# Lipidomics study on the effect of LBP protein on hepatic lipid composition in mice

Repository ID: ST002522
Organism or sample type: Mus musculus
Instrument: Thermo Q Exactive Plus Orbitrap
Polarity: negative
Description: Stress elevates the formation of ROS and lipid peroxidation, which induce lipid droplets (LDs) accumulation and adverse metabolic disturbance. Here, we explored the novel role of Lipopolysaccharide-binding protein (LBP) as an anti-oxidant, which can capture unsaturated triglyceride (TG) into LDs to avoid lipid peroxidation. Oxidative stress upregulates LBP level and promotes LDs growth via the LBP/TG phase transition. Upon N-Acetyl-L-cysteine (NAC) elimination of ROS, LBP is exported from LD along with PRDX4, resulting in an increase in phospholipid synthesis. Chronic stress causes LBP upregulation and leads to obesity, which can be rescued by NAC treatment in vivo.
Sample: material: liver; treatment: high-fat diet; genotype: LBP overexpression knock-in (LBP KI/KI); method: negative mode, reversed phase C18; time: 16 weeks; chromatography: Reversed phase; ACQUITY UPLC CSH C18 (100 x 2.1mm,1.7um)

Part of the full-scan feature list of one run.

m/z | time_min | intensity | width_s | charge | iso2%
374.9040 | 7.76 | 1.2e5 | 115 | - | -
404.9267 | 7.76 | 5.2e4 | 105 | - | -
672.8557 | 7.76 | 4.3e4 | 68 | - | -
447.9060 | 7.79 | 4.5e4 | 136 | - | -
511.8493 | 7.79 | 3.8e4 | 14 | - | -
798.5249 | 7.81 | 2.6e5 | 8 | 1 | -
866.5113 | 7.81 | 6.1e4 | 12 | - | -
350.1230 | 7.81 | 3.7e4 | 16 | - | -
228.1586 | 7.81 | 3.5e4 | 7 | - | -
270.2137 | 7.83 | 5.9e4 | 15 | - | -
832.5089 | 7.85 | 2.0e5 | 10 | - | -
1025.4262 | 7.85 | 1.8e5 | 7 | 1 | -
505.3293 | 7.85 | 1.7e5 | 18 | 1 | -
977.4633 | 7.85 | 1.2e5 | 7 | - | -
983.4571 | 7.85 | 1.1e5 | 14 | 1 | 81
1191.4299 | 7.85 | 9.8e4 | 5 | - | -
1077.4520 | 7.85 | 8.3e4 | 11 | 1 | -
492.3588 | 7.85 | 8.1e4 | 24 | - | -
289.1272 | 7.85 | 6.2e4 | 29 | - | -
987.4713 | 7.88 | 2.7e5 | 7 | 1 | -
1129.4619 | 7.88 | 2.6e5 | 7 | 1 | -
915.4718 | 7.88 | 2.6e5 | 7 | 1 | -
214.3784 | 7.88 | 2.5e5 | 7 | - | -
1055.4584 | 7.88 | 2.3e5 | 7 | 1 | -
957.4379 | 7.88 | 1.7e5 | 7 | 1 | -
1123.4441 | 7.88 | 1.7e5 | 6 | - | -
1197.4484 | 7.88 | 1.6e5 | 7 | - | -
1051.4446 | 7.88 | 1.4e5 | 8 | - | -
1009.4698 | 7.88 | 1.2e5 | 11 | 1 | -
214.6293 | 7.88 | 1.2e5 | 7 | - | -
942.4885 | 7.88 | 8.7e4 | 10 | - | -
469.0180 | 7.88 | 8.1e4 | 15 | - | -
219.0854 | 7.88 | 6.7e4 | 69 | - | -
240.8690 | 7.88 | 6.3e4 | 5 | - | -
275.1481 | 7.88 | 4.6e4 | 48 | - | -
317.1581 | 7.88 | 3.7e4 | 17 | - | -
810.5033 | 7.90 | 1.7e5 | 7 | - | -
1078.5182 | 7.90 | 9.1e4 | 10 | 1 | -
241.0237 | 7.90 | 7.9e4 | 37 | - | -
443.8626 | 7.90 | 6.9e4 | 52 | - | -
658.3964 | 7.90 | 5.4e4 | 17 | - | -
379.0800 | 7.90 | 4.9e4 | 22 | - | -
285.1688 | 7.90 | 4.8e4 | 25 | - | -
232.9296 | 7.90 | 4.5e4 | 22 | - | -
327.2519 | 7.90 | 3.9e4 | 33 | - | -
1010.5311 | 7.92 | 2.1e5 | 8 | 1 | -
217.1059 | 7.92 | 6.1e4 | 14 | - | -
271.1169 | 7.92 | 5.4e4 | 64 | - | -
231.0029 | 7.92 | 3.9e4 | 19 | - | -
960.5153 | 7.95 | 1.2e5 | 8 | - | -
215.0670 | 7.95 | 4.6e4 | 41 | - | -
460.3275 | 7.95 | 4.5e4 | 21 | - | -
1013.4868 | 7.97 | 1.9e5 | 7 | - | -
301.5418 | 7.97 | 1.7e5 | 10 | - | -
1081.4748 | 7.97 | 1.5e5 | 5 | - | -
220.8823 | 7.97 | 1.4e5 | 7 | - | -
941.4839 | 7.97 | 1.3e5 | 11 | - | -
221.1334 | 7.97 | 6.8e4 | 5 | - | -
916.5277 | 7.99 | 2.0e5 | 7 | 1 | -
1155.4783 | 7.99 | 1.8e5 | 7 | 1 | -
602.4792 | 7.99 | 1.4e5 | 5 | - | -
203.0584 | 7.99 | 1.2e5 | 192 | - | -
842.5121 | 7.99 | 1.1e5 | 6 | - | -
1149.4590 | 7.99 | 1.1e5 | 5 | - | -
984.5148 | 7.99 | 9.2e4 | 6 | - | -
1119.4299 | 7.99 | 8.7e4 | 14 | - | -
201.1477 | 7.99 | 5.0e4 | 28 | - | -
403.2617 | 7.99 | 4.5e4 | 16 | - | -
255.1219 | 7.99 | 4.4e4 | 40 | - | -
412.8498 | 7.99 | 3.9e4 | 24 | - | -
249.8060 | 8.01 | 8.6e4 | 36 | - | -
215.0237 | 8.01 | 7.5e4 | 21 | - | -
225.1113 | 8.01 | 7.1e4 | 47 | - | -
254.9372 | 8.01 | 6.3e4 | 61 | - | -
281.1740 | 8.01 | 6.1e4 | 19 | - | -
269.1741 | 8.01 | 5.6e4 | 43 | - | -
492.8956 | 8.01 | 4.2e4 | 10 | - | -
452.8605 | 8.01 | 3.9e4 | 21 | - | -
221.1528 | 8.01 | 3.6e4 | 19 | - | -
850.4811 | 8.04 | 1.7e5 | 7 | 1 | -
1037.4755 | 8.04 | 1.5e5 | 6 | - | -
940.4496 | 8.04 | 1.4e5 | 10 | - | -
266.1494 | 8.04 | 9.2e4 | 70 | - | -
1105.4622 | 8.04 | 8.6e4 | 7 | - | -
866.4453 | 8.04 | 8.0e4 | 8 | - | -
213.0751 | 8.04 | 7.7e4 | 58 | - | -
934.4337 | 8.04 | 7.4e4 | 8 | 1 | -
214.9523 | 8.04 | 5.4e4 | 62 | - | -
664.4163 | 8.06 | 2.4e5 | 6 | 1 | -
694.4262 | 8.06 | 2.1e5 | 6 | - | -
439.8855 | 8.06 | 8.8e4 | 209 | - | -
1008.4390 | 8.06 | 8.3e4 | 7 | - | -
270.2137 | 8.06 | 6.1e4 | 39 | - | -
891.4717 | 8.06 | 5.8e4 | 6 | - | -
922.5503 | 8.06 | 4.6e4 | 8 | - | -
640.8373 | 8.06 | 3.7e4 | 10 | - | -
292.0424 | 8.06 | 3.5e4 | 17 | - | -
836.5404 | 8.08 | 1.7e5 | 6 | - | -
540.8182 | 8.08 | 7.2e4 | 25 | - | -
229.8723 | 8.08 | 6.6e4 | 42 | - | -
390.8679 | 8.08 | 5.7e4 | 15 | - | -
257.2104 | 8.08 | 5.5e4 | 72 | - | -
219.8434 | 8.08 | 4.5e4 | 43 | - | -
208.0633 | 8.08 | 3.7e4 | 15 | - | -
877.2110 | 8.11 | 1.6e5 | 6 | - | -
498.8462 | 8.11 | 4.7e4 | 36 | - | -
878.2113 | 8.13 | 1.5e5 | 6 | - | -
232.9301 | 8.13 | 3.7e4 | 12 | - | -
203.0079 | 8.13 | 3.5e4 | 24 | - | -
936.5142 | 8.15 | 1.8e5 | 12 | 1 | 24
995.5052 | 8.15 | 1.3e5 | 6 | - | -
900.5713 | 8.15 | 1.2e5 | 8 | 1 | -
1004.5030 | 8.15 | 1.1e5 | 12 | 1 | -
207.0645 | 8.15 | 6.5e4 | 84 | - | -
443.8627 | 8.15 | 4.7e4 | 33 | - | -
1072.4892 | 8.15 | 4.4e4 | 12 | - | -
228.1585 | 8.15 | 4.2e4 | 18 | - | -
840.5266 | 8.18 | 2.1e5 | 7 | 1 | 49
854.4909 | 8.18 | 2.0e5 | 7 | 1 | -
980.5141 | 8.18 | 1.3e5 | 7 | - | -
1048.5005 | 8.18 | 1.2e5 | 5 | - | -
976.5016 | 8.18 | 1.0e5 | 7 | - | -
902.5176 | 8.18 | 8.9e4 | 5 | - | -
212.6391 | 8.18 | 8.8e4 | 7 | - | -
1252.4622 | 8.18 | 6.0e4 | 5 | - | -
361.1612 | 8.18 | 5.7e4 | 18 | - | -
299.1843 | 8.18 | 5.4e4 | 21 | - | -
1184.4720 | 8.18 | 5.1e4 | 5 | - | -
375.8754 | 8.18 | 5.1e4 | 31 | - | -
203.0906 | 8.18 | 4.5e4 | 51 | - | -
225.9583 | 8.18 | 4.4e4 | 35 | - | -
205.0698 | 8.18 | 4.0e4 | 31 | - | -
1122.5043 | 8.20 | 1.5e5 | 7 | 1 | -
226.9641 | 8.20 | 1.4e5 | 44 | - | -
908.5148 | 8.20 | 1.3e5 | 7 | - | -
1064.4746 | 8.20 | 9.9e4 | 5 | 1 | -
298.9999 | 8.20 | 5.6e4 | 10 | - | -
934.5173 | 8.20 | 4.9e4 | 6 | - | -
978.5022 | 8.20 | 4.7e4 | 14 | - | -
378.2740 | 8.20 | 3.6e4 | 12 | - | -
892.5274 | 8.22 | 2.7e5 | 7 | 1 | -
301.5456 | 8.22 | 1.3e5 | 10 | - | -
758.4936 | 8.22 | 9.3e4 | 8 | - | -
961.5201 | 8.22 | 6.3e4 | 9 | - | -
863.5583 | 8.22 | 5.7e4 | 7 | - | -
228.7968 | 8.22 | 5.6e4 | 25 | - | -
557.4540 | 8.22 | 4.0e4 | 7 | - | -
253.1427 | 8.22 | 3.9e4 | 21 | - | -
795.5137 | 8.22 | 3.8e4 | 5 | - | -
386.8568 | 8.25 | 4.8e4 | 40 | - | -
204.9386 | 8.25 | 3.6e4 | 28 | - | -
503.8785 | 8.27 | 5.8e4 | 43 | - | -
498.9123 | 8.27 | 4.9e4 | 39 | - | -
240.9266 | 8.27 | 4.2e4 | 22 | - | -
823.5456 | 8.29 | 1.6e5 | 5 | - | -
820.5089 | 8.29 | 9.3e4 | 8 | 1 | -
618.8474 | 8.29 | 4.4e4 | 33 | - | -
376.9012 | 8.29 | 4.3e4 | 21 | - | -
828.4756 | 8.31 | 1.9e5 | 7 | - | -
896.4641 | 8.31 | 6.7e4 | 5 | - | -
271.1535 | 8.31 | 4.1e4 | 29 | - | -
813.4857 | 8.34 | 2.6e5 | 7 | 1 | -
995.5041 | 8.34 | 2.3e5 | 7 | 1 | -
920.5441 | 8.34 | 1.9e5 | 7 | 1 | -
1063.4921 | 8.34 | 1.4e5 | 6 | - | -
881.4724 | 8.34 | 1.3e5 | 6 | - | -
370.8839 | 8.34 | 4.2e4 | 38 | - | -
333.1331 | 8.36 | 1.2e5 | 87 | - | -
733.4789 | 8.36 | 6.3e4 | 6 | - | -
488.8900 | 8.36 | 5.5e4 | 21 | - | -
486.3488 | 8.36 | 4.9e4 | 32 | - | -
390.8678 | 8.36 | 4.4e4 | 18 | - | -
332.8578 | 8.36 | 4.2e4 | 22 | - | -
569.3339 | 8.36 | 4.1e4 | 8 | - | -
295.1894 | 8.36 | 4.1e4 | 24 | - | -
1030.5170 | 8.38 | 2.2e5 | 7 | 1 | 17
1098.5024 | 8.38 | 1.3e5 | 6 | 1 | -
956.5124 | 8.38 | 1.1e5 | 4 | - | -
1024.5015 | 8.38 | 8.8e4 | 6 | - | -
1092.4885 | 8.38 | 8.5e4 | 4 | - | -
527.3924 | 8.38 | 6.2e4 | 11 | - | -
1160.4736 | 8.38 | 6.1e4 | 7 | - | -
878.5194 | 8.38 | 5.9e4 | 7 | - | -
556.8776 | 8.38 | 5.7e4 | 39 | - | -
206.6392 | 8.38 | 5.2e4 | 6 | - | -
214.9923 | 8.38 | 4.9e4 | 17 | - | -
492.8957 | 8.38 | 4.8e4 | 26 | - | -
234.1564 | 8.38 | 4.0e4 | 14 | - | -
255.1947 | 8.38 | 3.9e4 | 21 | - | -
225.8954 | 8.38 | 3.9e4 | 18 | - | -
482.8736 | 8.38 | 3.8e4 | 15 | - | -
259.1167 | 8.38 | 3.6e4 | 12 | - | -
812.5423 | 8.41 | 2.6e5 | 7 | 1 | -
771.5141 | 8.41 | 1.7e5 | 8 | 1 | -
880.5264 | 8.41 | 6.8e4 | 7 | - | -
458.8774 | 8.41 | 4.8e4 | 32 | - | -
404.9266 | 8.43 | 5.0e4 | 21 | - | -
393.8913 | 8.43 | 4.9e4 | 15 | - | -
316.0341 | 8.43 | 4.8e4 | 40 | - | -
232.9130 | 8.43 | 4.4e4 | 39 | - | -
429.8746 | 8.43 | 4.1e4 | 18 | - | -
327.2520 | 8.43 | 4.1e4 | 18 | - | -
395.8912 | 8.43 | 4.0e4 | 30 | - | -
939.5168 | 8.45 | 2.4e5 | 6 | 1 | -
953.5350 | 8.45 | 2.1e5 | 7 | 1 | -
1007.5040 | 8.45 | 1.1e5 | 6 | - | -
380.7118 | 8.45 | 7.3e4 | 13 | - | -
444.8885 | 8.45 | 4.7e4 | 19 | - | -
336.9393 | 8.45 | 4.5e4 | 33 | - | -
207.1008 | 8.45 | 4.5e4 | 26 | - | -
221.1528 | 8.45 | 3.8e4 | 14 | - | -
702.8081 | 8.45 | 3.6e4 | 18 | - | -
944.5587 | 8.48 | 1.5e5 | 7 | - | -
1012.5460 | 8.48 | 7.9e4 | 7 | - | -
262.8780 | 8.48 | 5.4e4 | 22 | - | -
810.5195 | 8.48 | 5.4e4 | 14 | - | -
588.6880 | 8.48 | 4.7e4 | 7 | - | -
244.8863 | 8.48 | 4.0e4 | 11 | - | -
227.1633 | 8.48 | 3.8e4 | 17 | - | -
898.4782 | 8.50 | 1.8e5 | 8 | 1 | -
1398.8030 | 8.50 | 9.6e4 | 6 | 1 | -
966.4658 | 8.50 | 9.1e4 | 7 | 1 | -
946.5616 | 8.50 | 5.2e4 | 7 | - | -
735.4508 | 8.50 | 4.2e4 | 22 | - | -
785.5119 | 8.50 | 4.1e4 | 10 | - | -
560.8831 | 8.50 | 4.1e4 | 11 | - | -
469.0186 | 8.50 | 3.8e4 | 18 | - | -
430.8590 | 8.50 | 3.7e4 | 26 | - | -
401.9229 | 8.50 | 3.5e4 | 19 | - | -
897.5454 | 8.52 | 7.4e4 | 8 | 1 | -
578.8657 | 8.52 | 6.2e4 | 35 | - | -
902.5742 | 8.52 | 5.3e4 | 6 | - | -
640.8372 | 8.52 | 5.1e4 | 22 | - | -
334.8952 | 8.52 | 4.3e4 | 19 | - | -
333.9359 | 8.52 | 4.2e4 | 21 | - | -
827.3867 | 8.52 | 4.0e4 | 10 | - | -
646.8520 | 8.52 | 3.6e4 | 11 | - | -
838.5564 | 8.55 | 1.6e5 | 8 | 1 | -
536.8811 | 8.55 | 6.0e4 | 26 | - | -
724.8686 | 8.55 | 4.3e4 | 21 | - | -
624.8651 | 8.55 | 4.3e4 | 22 | - | -
557.4545 | 8.55 | 3.7e4 | 15 | - | -
401.1204 | 8.55 | 3.5e4 | 15 | - | -
930.4969 | 8.57 | 6.3e4 | 6 | - | -
660.8202 | 8.57 | 5.4e4 | 43 | - | -
994.4801 | 8.57 | 3.9e4 | 8 | - | -
1004.5032 | 8.59 | 1.4e5 | 7 | 1 | -
747.4908 | 8.59 | 7.8e4 | 5 | - | -
634.8206 | 8.59 | 5.4e4 | 21 | - | -
223.0957 | 8.59 | 4.7e4 | 18 | - | -
200.1352 | 8.59 | 4.5e4 | 5 | - | -
379.9192 | 8.59 | 4.1e4 | 35 | - | -
796.5089 | 8.62 | 1.7e5 | 11 | - | -
215.0200 | 8.64 | 1.6e5 | 357 | - | -
214.9958 | 8.64 | 1.6e5 | 474 | - | -
1123.5077 | 8.64 | 1.6e5 | 10 | - | -
294.1771 | 8.64 | 1.1e5 | 21 | - | -
232.9296 | 8.64 | 5.4e4 | 14 | - | -
867.5463 | 8.66 | 2.3e5 | 12 | 1 | -
964.5355 | 8.66 | 2.1e5 | 10 | 1 | 42
1002.5091 | 8.66 | 1.7e5 | 17 | - | -
1056.5265 | 8.66 | 1.4e5 | 11 | - | -
1117.4898 | 8.66 | 1.3e5 | 8 | - | -
1132.4612 | 8.66 | 1.2e5 | 11 | - | -
970.5045 | 8.66 | 1.2e5 | 10 | - | -
1032.5226 | 8.66 | 1.1e5 | 11 | - | -
493.2387 | 8.66 | 1.0e5 | 18 | - | -
443.2987 | 8.66 | 7.8e4 | 36 | - | -
934.5190 | 8.68 | 2.6e5 | 11 | 1 | -
212.8960 | 8.68 | 2.1e5 | 7 | - | -
239.9011 | 8.68 | 1.9e5 | 23 | - | -
932.4625 | 8.68 | 1.7e5 | 7 | 1 | -
1041.4831 | 8.68 | 1.1e5 | 6 | - | -
229.6363 | 8.68 | 1.1e5 | 7 | - | -
236.1035 | 8.68 | 1.1e5 | 17 | - | -
658.3969 | 8.68 | 9.7e4 | 20 | - | -
211.1321 | 8.68 | 8.7e4 | 42 | - | -
313.1999 | 8.68 | 8.6e4 | 8 | - | -
1037.4897 | 8.68 | 8.6e4 | 7 | - | -
239.0906 | 8.68 | 7.8e4 | 21 | - | -
239.1271 | 8.68 | 7.0e4 | 46 | - | -
301.5455 | 8.71 | 2.5e5 | 7 | - | -
221.0228 | 8.71 | 1.8e5 | 15 | - | -
213.0134 | 8.71 | 1.0e5 | 31 | - | -
344.1329 | 8.71 | 1.0e5 | 25 | - | -
227.1270 | 8.71 | 9.3e4 | 72 | - | -
204.0284 | 8.71 | 8.7e4 | 33 | - | -
243.0602 | 8.71 | 8.1e4 | 21 | - | -
976.5007 | 8.73 | 2.6e5 | 10 | - | -
859.5294 | 8.73 | 2.5e5 | 13 | 1 | -
1064.4729 | 8.73 | 2.5e5 | 10 | 1 | 31
814.5545 | 8.73 | 2.1e5 | 7 | - | -
1116.4869 | 8.73 | 2.0e5 | 10 | - | -
210.9478 | 8.73 | 2.0e5 | 25 | - | -
377.2702 | 8.73 | 1.8e5 | 17 | 1 | -
1003.5139 | 8.73 | 1.5e5 | 8 | - | -
299.2570 | 8.73 | 1.2e5 | 74 | - | -
1044.4897 | 8.73 | 1.0e5 | 11 | - | -
1184.4719 | 8.73 | 8.5e4 | 10 | - | -
298.2448 | 8.73 | 8.2e4 | 36 | - | -
257.1012 | 8.73 | 6.8e4 | 32 | - | -
297.1686 | 8.73 | 6.8e4 | 19 | - | -
1122.5035 | 8.76 | 2.3e5 | 14 | - | -
361.1609 | 8.76 | 1.1e5 | 17 | - | -
217.1059 | 8.76 | 7.4e4 | 15 | - | -
227.0906 | 8.76 | 7.4e4 | 91 | - | -
215.0647 | 8.76 | 7.4e4 | 21 | - | -
1006.5283 | 8.78 | 1.1e5 | 7 | - | -
1080.5319 | 8.80 | 2.4e5 | 6 | 1 | -
699.4739 | 8.80 | 2.2e5 | 42 | 1 | -
788.5178 | 8.80 | 1.9e5 | 6 | - | -
866.5420 | 8.80 | 1.6e5 | 6 | - | -
213.1115 | 8.80 | 1.3e5 | 140 | - | -
941.4853 | 8.80 | 1.0e5 | 10 | - | -
229.1063 | 8.80 | 8.1e4 | 13 | - | -
213.0750 | 8.80 | 6.7e4 | 13 | - | -
875.5084 | 8.80 | 6.5e4 | 5 | - | -
255.1219 | 8.80 | 6.3e4 | 11 | - | -
958.4786 | 8.80 | 6.2e4 | 8 | - | -
243.1218 | 8.80 | 6.2e4 | 13 | - | -
253.1064 | 8.80 | 5.0e4 | 8 | - | -
687.5385 | 8.82 | 2.7e5 | 5 | - | -
745.4794 | 8.82 | 2.4e5 | 13 | - | -
805.5195 | 8.82 | 2.3e5 | 7 | - | -
1019.5096 | 8.82 | 1.9e5 | 8 | 1 | -
945.5065 | 8.82 | 1.7e5 | 7 | 1 | -
961.4787 | 8.82 | 1.6e5 | 6 | 1 | -
829.4682 | 8.82 | 1.5e5 | 5 | - | -
873.5071 | 8.82 | 1.2e5 | 8 | - | -
831.5238 | 8.82 | 9.5e4 | 7 | 1 | -
285.9066 | 8.82 | 8.0e4 | 18 | - | -
402.8824 | 8.82 | 8.0e4 | 10 | - | -
335.8887 | 8.82 | 7.9e4 | 29 | - | -
202.0127 | 8.82 | 7.0e4 | 13 | - | -
214.9922 | 8.82 | 5.8e4 | 10 | - | -
225.9582 | 8.82 | 5.1e4 | 8 | - | -
218.9804 | 8.82 | 4.1e4 | 8 | - | -
479.3480 | 8.85 | 1.9e5 | 6 | - | -
459.3240 | 8.85 | 1.6e5 | 82 | 1 | -
1013.4920 | 8.85 | 1.5e5 | 10 | 1 | -
226.9640 | 8.85 | 1.4e5 | 12 | - | -
280.9363 | 8.85 | 1.4e5 | 11 | - | -
362.9385 | 8.85 | 1.3e5 | 11 | - | -
333.1329 | 8.85 | 1.3e5 | 10 | - | -
799.5254 | 8.85 | 1.2e5 | 5 | - | -
878.5226 | 8.85 | 1.1e5 | 11 | - | -
299.9169 | 8.85 | 8.5e4 | 13 | - | -
266.1495 | 8.85 | 8.3e4 | 13 | - | -
228.7967 | 8.85 | 7.5e4 | 8 | - | -
455.0990 | 8.85 | 6.8e4 | 13 | - | -
289.8835 | 8.85 | 5.7e4 | 8 | - | -
240.8688 | 8.85 | 5.6e4 | 7 | - | -
403.2618 | 8.85 | 5.1e4 | 21 | - | -
1060.4677 | 8.87 | 2.6e5 | 7 | 1 | -
892.4841 | 8.87 | 2.6e5 | 8 | 1 | 42
918.4776 | 8.87 | 2.5e5 | 7 | 1 | -
986.4679 | 8.87 | 2.3e5 | 21 | 1 | -
304.9121 | 8.87 | 1.8e5 | 13 | - | -
485.3454 | 8.87 | 1.6e5 | 67 | - | -
1054.4515 | 8.87 | 1.5e5 | 8 | 1 | -
1002.4357 | 8.87 | 1.4e5 | 7 | 1 | -
462.8756 | 8.87 | 1.2e5 | 11 | - | -
208.6311 | 8.87 | 1.2e5 | 8 | - | -
976.4547 | 8.87 | 1.2e5 | 5 | - | -
201.0750 | 8.87 | 9.9e4 | 110 | - | -
440.8853 | 8.87 | 9.8e4 | 8 | - | -
456.8587 | 8.87 | 9.5e4 | 11 | - | -
872.4800 | 8.87 | 9.3e4 | 5 | - | -
932.4915 | 8.87 | 8.9e4 | 5 | - | -
940.4671 | 8.87 | 8.7e4 | 5 | - | -
1070.4232 | 8.87 | 8.5e4 | 5 | - | -
1122.4353 | 8.87 | 8.5e4 | 8 | 1 | -
524.8451 | 8.87 | 8.4e4 | 10 | - | -
377.0830 | 8.87 | 8.4e4 | 8 | - | -
508.8721 | 8.87 | 7.5e4 | 10 | - | -
214.9499 | 8.87 | 7.1e4 | 28 | - | -
248.8980 | 8.87 | 6.3e4 | 8 | - | -
468.8933 | 8.87 | 6.0e4 | 10 | - | -
979.4474 | 8.87 | 5.3e4 | 5 | - | -
254.9371 | 8.87 | 4.6e4 | 7 | - | -
238.8683 | 8.87 | 4.3e4 | 7 | - | -
273.1323 | 8.87 | 3.8e4 | 8 | - | -
279.8547 | 8.87 | 3.7e4 | 8 | - | -
452.9198 | 8.89 | 2.5e5 | 11 | - | -
446.9030 | 8.89 | 2.4e5 | 11 | - | -
873.5453 | 8.89 | 2.2e5 | 6 | 1 | -
514.8898 | 8.89 | 1.8e5 | 8 | - | -
712.4884 | 8.89 | 1.7e5 | 5 | 1 | -
790.5355 | 8.89 | 1.5e5 | 6 | - | -
934.4486 | 8.89 | 1.3e5 | 7 | 1 | -
258.9139 | 8.89 | 1.3e5 | 11 | - | -
254.9149 | 8.89 | 1.2e5 | 10 | - | -
914.4637 | 8.89 | 1.1e5 | 7 | 1 | -
215.0306 | 8.89 | 1.0e5 | 11 | - | -
435.8911 | 8.89 | 9.9e4 | 8 | - | -
1128.4560 | 8.89 | 8.2e4 | 5 | 1 | -
368.8870 | 8.89 | 7.7e4 | 10 | - | -
249.8059 | 8.89 | 7.4e4 | 10 | - | -
288.9344 | 8.89 | 7.1e4 | 11 | - | -
208.8821 | 8.89 | 7.0e4 | 8 | - | -
